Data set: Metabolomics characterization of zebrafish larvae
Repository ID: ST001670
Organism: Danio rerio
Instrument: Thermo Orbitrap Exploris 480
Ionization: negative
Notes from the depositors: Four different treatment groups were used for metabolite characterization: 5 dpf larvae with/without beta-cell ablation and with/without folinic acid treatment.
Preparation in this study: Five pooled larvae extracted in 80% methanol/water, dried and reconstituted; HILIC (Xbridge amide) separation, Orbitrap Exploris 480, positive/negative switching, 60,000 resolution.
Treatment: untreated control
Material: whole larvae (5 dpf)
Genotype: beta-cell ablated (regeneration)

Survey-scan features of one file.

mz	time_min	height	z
246.075	6.75	1.2e5	-
305.045	6.75	7.2e4	-
302.107	6.75	6.6e4	-
215.067	6.75	5.4e4	-
147.030	6.76	4.0e5	-
242.078	6.76	2.1e5	-
108.029	6.76	1.9e5	-
172.958	6.76	1.6e5	-
163.025	6.76	1.4e5	-
178.053	6.76	1.4e5	-
317.148	6.76	1.3e5	-
254.100	6.76	1.0e5	-
130.080	6.76	8.8e4	-
202.044	6.76	6.8e4	-
196.994	6.76	6.2e4	-
194.906	6.77	2.1e5	-
208.935	6.77	1.0e5	-
227.961	6.77	5.5e4	-
226.075	6.78	4.7e5	-
126.965	6.78	3.9e5	-
317.092	6.78	1.1e5	-
241.012	6.78	6.2e4	-
250.112	6.78	5.9e4	-
269.055	6.79	3.6e5	-
227.140	6.79	2.4e5	1
268.122	6.79	2.0e5	-
271.052	6.79	1.1e5	-
242.034	6.79	7.5e4	-
274.061	6.79	7.5e4	-
188.056	6.79	5.9e4	-
258.083	6.79	5.6e4	-
105.038	6.80	3.0e5	-
346.066	6.80	2.8e5	-
283.164	6.80	2.7e5	1
212.090	6.80	2.3e5	1
158.082	6.80	2.0e5	-
105.019	6.80	1.6e5	-
137.105	6.80	1.4e5	-
297.090	6.80	1.2e5	-
324.058	6.80	8.7e4	-
272.099	6.80	5.6e4	-
152.986	6.81	4.3e5	-
233.078	6.81	1.6e5	-
187.072	6.81	1.4e5	-
149.028	6.81	1.2e5	-
195.075	6.81	9.1e4	-
224.023	6.81	8.3e4	-
203.067	6.81	7.8e4	-
320.098	6.83	7.0e4	-
227.074	6.83	5.5e4	-
313.043	6.84	5.2e5	1
282.941	6.84	2.1e5	-
266.946	6.84	1.9e5	-
318.060	6.84	1.8e5	-
254.090	6.84	1.1e5	-
364.092	6.84	1.1e5	-
255.084	6.84	7.9e4	-
194.013	6.84	6.2e4	-
528.755	6.84	5.9e4	2
196.090	6.84	5.8e4	-
426.109	6.85	3.6e5	1
183.016	6.85	1.8e5	-
334.042	6.85	1.5e5	-
166.003	6.85	1.4e5	-
333.034	6.85	1.3e5	-
373.006	6.85	7.8e4	-
353.056	6.85	6.4e4	-
423.686	6.85	5.6e4	-
357.031	6.86	4.9e5	1
88.004	6.86	3.6e5	-
381.123	6.86	1.3e5	-
131.046	6.86	5.6e4	-
168.018	6.87	4.7e5	1
122.000	6.87	1.4e5	-
235.009	6.87	8.5e4	-
424.122	6.87	7.2e4	-
455.129	6.87	6.6e4	-
118.016	6.87	5.7e4	-
359.048	6.88	1.1e5	-
124.015	6.88	1.1e5	-
249.024	6.88	8.9e4	-
425.060	6.88	7.8e4	-
450.113	6.88	6.5e4	-
273.109	6.88	5.8e4	-
173.009	6.89	5.3e5	-
187.109	6.89	1.6e5	-
167.033	6.89	1.2e5	-
286.098	6.89	1.0e5	-
313.060	6.89	8.7e4	-
202.091	6.89	6.8e4	-
202.066	6.89	5.9e4	-
372.214	6.89	5.4e4	-
117.019	6.91	4.8e5	1
485.069	6.91	6.2e4	-
201.125	6.92	1.5e5	-
289.061	6.92	1.4e5	-
303.058	6.92	5.7e4	-
311.043	6.92	5.5e4	-
76.040	6.93	4.2e5	-
210.089	6.93	3.4e5	-
333.117	6.93	2.9e5	-
369.069	6.93	2.4e5	-
317.073	6.93	2.2e5	-
187.010	6.93	1.3e5	-
123.037	6.93	1.2e5	-
220.958	6.93	1.1e5	-
253.111	6.93	1.1e5	-
217.119	6.93	1.0e5	-
521.747	6.93	9.9e4	2
473.262	6.93	9.0e4	-
288.077	6.93	8.8e4	-
179.029	6.93	7.8e4	-
283.130	6.93	6.1e4	-
203.024	6.93	5.8e4	-
117.019	6.94	5.6e5	1
295.998	6.94	4.7e5	1
386.083	6.94	1.2e5	-
103.022	6.94	1.1e5	-
496.228	6.94	9.8e4	-
340.095	6.94	9.1e4	-
175.063	6.94	8.2e4	-
157.123	6.94	5.4e4	-
110.072	6.95	2.1e5	-
157.087	6.95	1.1e5	-
259.069	6.95	6.4e4	-
429.235	6.96	3.1e5	1
318.113	6.96	1.5e5	-
149.045	6.96	1.2e5	-
415.135	6.97	4.1e5	1
88.004	6.97	3.3e5	-
420.102	6.97	1.6e5	-
388.100	6.97	1.1e5	-
375.117	6.97	9.0e4	-
146.035	6.97	8.5e4	-
354.062	6.97	6.1e4	-
449.154	6.98	4.2e5	1
236.079	6.98	4.1e5	-
208.048	6.98	2.6e5	-
332.110	6.98	2.2e5	-
162.042	6.98	2.1e5	-
176.058	6.98	2.1e5	-
278.076	6.98	1.9e5	-
208.077	6.98	1.9e5	-
242.078	6.98	1.7e5	-
264.060	6.98	1.1e5	-
166.074	6.98	9.4e4	-
290.020	6.98	9.4e4	-
178.062	6.98	7.9e4	-
643.089	6.98	7.9e4	-
572.272	6.98	6.4e4	-
338.085	6.98	5.9e4	-
206.032	7.00	2.4e5	-
195.066	7.00	7.5e4	-
253.071	7.00	7.0e4	-
112.052	7.01	1.1e5	-
151.061	7.01	6.9e4	-
91.030	7.01	5.9e4	-
115.004	7.02	3.4e5	-
154.058	7.02	2.1e5	-
119.017	7.02	1.2e5	-
100.040	7.03	8.9e4	-
150.031	7.04	2.5e5	-
265.123	7.04	1.7e5	-
156.998	7.04	5.8e4	-
159.077	7.05	4.2e5	-
141.017	7.05	3.8e5	-
150.040	7.05	3.5e5	-
110.985	7.05	1.8e5	-
131.035	7.05	1.3e5	-
327.156	7.05	1.2e5	-
371.085	7.05	1.1e5	-
235.046	7.05	1.0e5	-
285.059	7.05	9.4e4	-
169.025	7.05	7.3e4	-
78.959	7.05	5.8e4	-
93.021	7.06	1.9e5	-
141.056	7.06	6.3e4	-
180.053	7.07	3.5e5	-
184.010	7.07	3.1e5	-
120.032	7.07	3.0e5	-
414.109	7.07	2.7e5	-
201.026	7.07	2.5e5	-
127.001	7.07	2.4e5	-
339.093	7.07	2.2e5	-
182.085	7.07	1.6e5	-
105.038	7.07	1.3e5	-
298.093	7.07	1.0e5	-
139.043	7.07	9.6e4	-
109.030	7.07	9.2e4	-
347.079	7.07	9.0e4	-
161.022	7.07	6.4e4	-
217.003	7.09	6.0e5	-
293.114	7.09	3.2e5	-
155.035	7.09	3.1e5	-
255.113	7.09	2.4e5	-
110.072	7.09	2.2e5	-
165.040	7.09	2.2e5	-
153.019	7.09	1.9e5	-
415.134	7.09	1.9e5	-
127.040	7.09	1.9e5	-
